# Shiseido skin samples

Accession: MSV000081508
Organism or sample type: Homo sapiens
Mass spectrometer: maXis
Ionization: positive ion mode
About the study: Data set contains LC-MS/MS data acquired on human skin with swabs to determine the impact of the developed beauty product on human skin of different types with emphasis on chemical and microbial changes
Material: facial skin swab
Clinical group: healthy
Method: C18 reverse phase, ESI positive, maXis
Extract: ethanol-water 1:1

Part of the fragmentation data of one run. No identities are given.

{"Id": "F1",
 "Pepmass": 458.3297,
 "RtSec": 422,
 "mass_to_charge": [458.3296, 456.3340, 455.7749, 455.3426, 441.3263, 323.8470, 268.1828, 259.0935, 234.1796, 97.0754],
 "height": [100, 15, 10, 19, 12, 10, 9, 11, 13, 11]}

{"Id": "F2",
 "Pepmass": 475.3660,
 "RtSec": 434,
 "mass_to_charge": [473.4364, 473.2851, 391.3412, 283.2681, 282.2556, 281.2482, 239.2405, 134.0880, 133.0842, 89.0602],
 "height": [7, 9, 16, 21, 16, 100, 9, 9, 14, 8]}

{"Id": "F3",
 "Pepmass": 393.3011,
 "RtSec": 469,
 "mass_to_charge": [393.3002, 391.2743, 391.2254, 390.7638, 376.9682, 218.9451, 195.0421, 189.0417, 164.0927, 149.0219],
 "height": [100, 4, 4, 8, 1, 5, 4, 5, 7, 7]}

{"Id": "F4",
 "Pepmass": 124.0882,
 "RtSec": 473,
 "mass_to_charge": [124.0877, 124.0372, 123.0883],
 "height": [100, 3, 10]}

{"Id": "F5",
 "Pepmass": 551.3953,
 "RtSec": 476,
 "mass_to_charge": [551.3920, 537.9919, 537.0162, 536.4249, 535.4227, 527.9871, 441.9916, 311.2966, 310.2819, 297.2797],
 "height": [100, 6, 4, 4, 5, 4, 4, 12, 7, 7]}

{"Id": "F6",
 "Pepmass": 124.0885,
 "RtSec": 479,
 "mass_to_charge": [124.1556, 124.0858, 124.0362, 123.9632, 123.0945],
 "height": [5, 100, 6, 5, 30]}

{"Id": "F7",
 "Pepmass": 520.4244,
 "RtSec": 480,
 "mass_to_charge": [504.3986, 366.1771, 337.3050, 323.3038, 312.3077, 311.2923, 310.2950, 309.2763, 257.2160, 205.1439],
 "height": [23, 17, 15, 20, 21, 51, 18, 100, 16, 18]}

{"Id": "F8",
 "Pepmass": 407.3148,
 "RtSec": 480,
 "mass_to_charge": [407.3130, 223.0273, 209.1434, 197.2266, 158.9662, 113.0570, 89.0627],
 "height": [100, 6, 7, 2, 6, 7, 11]}

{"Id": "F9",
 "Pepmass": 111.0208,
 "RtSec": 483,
 "mass_to_charge": [106.0159, 100.0161, 97.0096],
 "height": [57, 100, 65]}

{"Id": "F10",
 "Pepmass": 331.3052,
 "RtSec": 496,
 "mass_to_charge": [331.3048, 313.3040, 311.8841, 284.8128, 270.1458, 267.2697, 248.1420, 216.9193, 177.1675, 121.0684],
 "height": [100, 22, 11, 29, 16, 14, 13, 10, 16, 15]}

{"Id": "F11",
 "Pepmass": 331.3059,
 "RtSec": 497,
 "mass_to_charge": [331.3026, 313.2894, 252.2825, 181.9158, 169.1371, 149.1035, 131.0884, 121.0680, 117.0730, 95.0146],
 "height": [100, 31, 11, 8, 9, 8, 14, 13, 16, 28]}

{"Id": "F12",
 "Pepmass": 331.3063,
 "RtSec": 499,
 "mass_to_charge": [331.3072, 315.8612, 313.2872, 272.8490, 164.9219, 131.0886],
 "height": [100, 5, 25, 28, 21, 25]}

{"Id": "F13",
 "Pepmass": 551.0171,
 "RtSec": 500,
 "mass_to_charge": [541.0341, 540.4979, 537.9960, 536.9989, 518.3841, 437.3586, 384.7500, 126.0700, 115.9646, 103.0743],
 "height": [44, 53, 75, 100, 48, 43, 42, 49, 42, 64]}

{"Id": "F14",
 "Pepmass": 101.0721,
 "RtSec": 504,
 "mass_to_charge": [101.0925, 101.0719],
 "height": [12, 100]}

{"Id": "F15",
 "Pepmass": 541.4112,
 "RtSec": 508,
 "mass_to_charge": [541.4079, 535.3107, 525.0824, 495.3512, 372.9647, 285.2351, 177.1131, 173.1531, 117.9588, 105.0729],
 "height": [100, 8, 8, 9, 9, 7, 8, 10, 9, 11]}

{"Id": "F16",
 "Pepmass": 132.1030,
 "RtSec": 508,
 "mass_to_charge": [132.1001, 126.9661, 117.9595, 116.9733, 115.9692, 111.0623, 109.0189],
 "height": [100, 29, 29, 90, 45, 48, 76]}

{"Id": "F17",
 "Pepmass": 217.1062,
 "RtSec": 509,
 "mass_to_charge": [217.3954, 217.1077, 216.1266],
 "height": [8, 100, 13]}

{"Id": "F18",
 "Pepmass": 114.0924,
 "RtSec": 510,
 "mass_to_charge": [114.0922, 86.0581],
 "height": [100, 19]}

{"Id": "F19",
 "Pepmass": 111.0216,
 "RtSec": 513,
 "mass_to_charge": [111.0218, 109.0157, 100.0345, 100.0146, 99.9474, 88.0039],
 "height": [100, 66, 18, 52, 19, 56]}

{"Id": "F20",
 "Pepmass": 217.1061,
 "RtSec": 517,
 "mass_to_charge": [217.1035, 182.8885],
 "height": [100, 12]}

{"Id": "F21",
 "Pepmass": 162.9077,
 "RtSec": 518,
 "mass_to_charge": [151.9896],
 "height": [100]}

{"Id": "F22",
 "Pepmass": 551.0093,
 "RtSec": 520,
 "mass_to_charge": [537.9827, 537.4845, 536.9896, 500.6572, 296.2684, 282.2772, 267.1792, 221.1419, 205.1522, 172.1122],
 "height": [67, 67, 100, 70, 78, 77, 58, 60, 50, 48]}

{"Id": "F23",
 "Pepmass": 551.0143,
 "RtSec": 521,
 "mass_to_charge": [539.5072, 537.0065, 510.0839, 507.3408, 343.1077, 339.3265, 298.3424, 282.2744, 269.2498, 264.2452],
 "height": [33, 42, 36, 43, 26, 100, 31, 84, 34, 31]}

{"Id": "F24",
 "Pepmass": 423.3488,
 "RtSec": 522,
 "mass_to_charge": [423.3456, 421.2258, 326.8583, 302.8322, 282.8105, 254.2582, 241.0515, 162.9280, 156.0981, 101.0603],
 "height": [100, 10, 17, 28, 12, 15, 21, 14, 14, 10]}

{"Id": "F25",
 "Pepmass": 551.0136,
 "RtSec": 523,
 "mass_to_charge": [549.3806, 536.9896, 528.9825, 340.3263, 339.3423, 339.3212, 282.2888, 221.1287, 199.0920, 171.1447],
 "height": [62, 100, 62, 78, 75, 75, 81, 64, 73, 61]}

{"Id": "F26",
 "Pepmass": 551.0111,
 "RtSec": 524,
 "mass_to_charge": [548.8115, 537.5260, 529.4902, 503.8431, 380.9373, 339.3340, 298.2900, 219.2212, 147.1089, 115.9656],
 "height": [69, 100, 71, 85, 73, 80, 74, 89, 68, 77]}

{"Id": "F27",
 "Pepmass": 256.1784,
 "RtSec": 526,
 "mass_to_charge": [246.9018, 239.1495, 233.9017, 232.9596, 214.2453],
 "height": [49, 100, 28, 24, 45]}

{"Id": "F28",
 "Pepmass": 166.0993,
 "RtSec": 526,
 "mass_to_charge": [166.1015, 150.0638, 138.1014, 126.0664, 125.0928],
 "height": [100, 23, 22, 34, 23]}

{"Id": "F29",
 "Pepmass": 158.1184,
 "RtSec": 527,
 "mass_to_charge": [158.1153, 116.9725, 95.0895, 90.9757, 80.9730],
 "height": [100, 12, 22, 18, 4]}

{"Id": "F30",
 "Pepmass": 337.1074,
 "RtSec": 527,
 "mass_to_charge": [337.1074, 335.1629, 331.8746, 291.1448, 291.0954, 289.2452, 190.9022, 177.1737, 127.0487],
 "height": [100, 11, 8, 14, 26, 17, 9, 3, 16]}

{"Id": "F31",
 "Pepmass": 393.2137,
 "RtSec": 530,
 "mass_to_charge": [393.2167, 356.2080, 319.1819, 158.9618, 149.0239],
 "height": [100, 11, 8, 18, 14]}

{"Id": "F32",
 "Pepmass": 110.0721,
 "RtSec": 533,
 "mass_to_charge": [110.0713, 108.5181, 103.6112],
 "height": [100, 39, 6]}

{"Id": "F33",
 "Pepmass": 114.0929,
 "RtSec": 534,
 "mass_to_charge": [114.2202, 114.0912, 114.0568, 114.0291],
 "height": [2, 100, 19, 7]}

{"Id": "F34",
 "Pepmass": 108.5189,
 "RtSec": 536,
 "mass_to_charge": [100.0238, 99.5026, 90.5063, 77.5436],
 "height": [15, 88, 100, 14]}

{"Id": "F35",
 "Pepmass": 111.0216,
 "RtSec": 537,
 "mass_to_charge": [97.0100],
 "height": [100]}

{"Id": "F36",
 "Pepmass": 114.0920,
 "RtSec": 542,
 "mass_to_charge": [114.0926, 96.0823],
 "height": [100, 23]}

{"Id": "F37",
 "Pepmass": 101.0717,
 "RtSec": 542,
 "mass_to_charge": [101.0723, 98.1648, 98.0818],
 "height": [100, 3, 3]}

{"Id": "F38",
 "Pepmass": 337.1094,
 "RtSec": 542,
 "mass_to_charge": [337.1107, 335.2809, 313.0003, 190.9035, 151.0966, 101.0593],
 "height": [100, 13, 12, 8, 9, 16]}

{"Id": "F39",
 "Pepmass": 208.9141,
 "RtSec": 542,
 "mass_to_charge": [190.9030, 125.0846, 107.0623],
 "height": [100, 27, 17]}

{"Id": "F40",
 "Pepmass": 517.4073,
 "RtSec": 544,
 "mass_to_charge": [517.4042, 515.3098, 383.2592, 313.2065, 290.8271, 181.0614, 180.0557, 178.9013, 136.1199, 104.0788],
 "height": [100, 7, 6, 6, 14, 6, 7, 6, 8, 10]}

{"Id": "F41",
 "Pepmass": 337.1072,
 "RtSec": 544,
 "mass_to_charge": [337.1063, 335.1891, 335.1354, 324.2405, 318.2073, 277.9194, 192.8473, 151.0998, 114.0909],
 "height": [100, 40, 25, 32, 19, 12, 9, 19, 18]}

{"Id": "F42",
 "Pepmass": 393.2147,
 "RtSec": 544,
 "mass_to_charge": [391.2752, 377.1908, 310.3525, 226.9468, 225.0396, 223.1209, 178.0716, 88.0759],
 "height": [66, 51, 75, 56, 61, 60, 82, 100]}

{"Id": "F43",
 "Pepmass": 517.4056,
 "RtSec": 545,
 "mass_to_charge": [517.4014, 515.3661, 514.2870, 422.3975, 358.8246, 208.9091, 190.9062, 108.0522, 103.0739, 88.0766],
 "height": [100, 11, 11, 9, 9, 9, 13, 10, 8, 11]}

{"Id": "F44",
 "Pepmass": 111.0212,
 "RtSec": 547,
 "mass_to_charge": [102.0123],
 "height": [100]}

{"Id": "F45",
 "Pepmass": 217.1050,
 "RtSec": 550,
 "mass_to_charge": [217.1038, 132.1064],
 "height": [100, 9]}

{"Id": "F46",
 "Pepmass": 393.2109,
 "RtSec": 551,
 "mass_to_charge": [393.2117, 391.1827, 391.1616, 335.3220, 286.8155, 262.0214, 215.0122, 202.1637, 200.8636, 195.1180],
 "height": [100, 10, 10, 5, 10, 8, 8, 7, 6, 5]}

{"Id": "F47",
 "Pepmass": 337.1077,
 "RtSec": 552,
 "mass_to_charge": [337.1077, 335.3073, 335.2356, 273.1758, 96.0914],
 "height": [100, 13, 8, 7, 9]}

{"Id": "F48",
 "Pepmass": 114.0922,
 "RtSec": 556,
 "mass_to_charge": [114.0937, 114.0523, 113.0700],
 "height": [100, 18, 11]}

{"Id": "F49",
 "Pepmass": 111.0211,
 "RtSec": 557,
 "mass_to_charge": [111.0896, 111.0558, 110.0714],
 "height": [43, 28, 100]}

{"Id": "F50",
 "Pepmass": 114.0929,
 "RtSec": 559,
 "mass_to_charge": [114.0902, 114.0653],
 "height": [100, 27]}

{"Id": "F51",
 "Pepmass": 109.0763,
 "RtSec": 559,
 "mass_to_charge": [109.0784, 108.5157],
 "height": [100, 17]}

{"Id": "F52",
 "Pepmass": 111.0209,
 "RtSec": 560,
 "mass_to_charge": [111.0922, 111.0658, 110.0973, 110.0698],
 "height": [46, 50, 19, 100]}

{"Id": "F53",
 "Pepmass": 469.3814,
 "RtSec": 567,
 "mass_to_charge": [469.3841, 467.3796, 451.3609, 343.2084, 296.9915, 287.1715, 215.1479, 209.0623, 190.8967, 107.9670],
 "height": [100, 11, 11, 10, 7, 11, 10, 7, 9, 16]}

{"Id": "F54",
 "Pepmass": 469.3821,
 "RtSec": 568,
 "mass_to_charge": [469.3793, 467.2783, 467.1287, 466.3385, 402.2076, 337.1680, 334.0025, 321.1754, 116.1333, 104.9700],
 "height": [100, 9, 6, 5, 5, 7, 6, 7, 7, 5]}

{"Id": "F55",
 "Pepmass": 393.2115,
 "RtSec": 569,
 "mass_to_charge": [393.2072, 391.6872, 377.3342, 331.1670, 299.2258, 264.0753, 203.0287, 158.9592, 101.0711, 90.9726],
 "height": [100, 10, 23, 28, 10, 26, 15, 18, 15, 19]}

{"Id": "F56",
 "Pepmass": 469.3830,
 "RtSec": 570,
 "mass_to_charge": [469.3778, 451.4616, 450.1526, 438.3238, 427.2132, 386.8342, 305.1785, 287.1779, 269.8129, 268.2145],
 "height": [100, 12, 14, 3, 12, 3, 5, 13, 9, 3]}

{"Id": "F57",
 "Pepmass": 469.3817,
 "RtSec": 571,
 "mass_to_charge": [469.3759, 467.2706, 467.2396, 435.3744, 358.7651, 303.1321, 287.1775, 278.9472, 201.1814, 147.1032],
 "height": [100, 8, 9, 9, 10, 10, 10, 14, 13, 9]}

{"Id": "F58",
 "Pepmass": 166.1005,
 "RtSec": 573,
 "mass_to_charge": [166.1026, 164.1225, 125.0789, 124.0958],
 "height": [100, 22, 9, 27]}

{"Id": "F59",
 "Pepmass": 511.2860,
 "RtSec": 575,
 "mass_to_charge": [511.2826, 469.3903, 393.2161, 254.2643, 226.2142, 190.9986, 160.9533, 143.9406, 142.9382, 109.1023],
 "height": [83, 40, 25, 23, 23, 20, 42, 25, 100, 20]}

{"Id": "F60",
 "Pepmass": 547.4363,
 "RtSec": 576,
 "mass_to_charge": [547.4361, 538.8982, 531.5077, 473.2370, 467.9165, 434.9697, 419.8280, 263.1604, 102.0777, 101.0734],
 "height": [100, 8, 11, 8, 9, 9, 9, 11, 10, 11]}
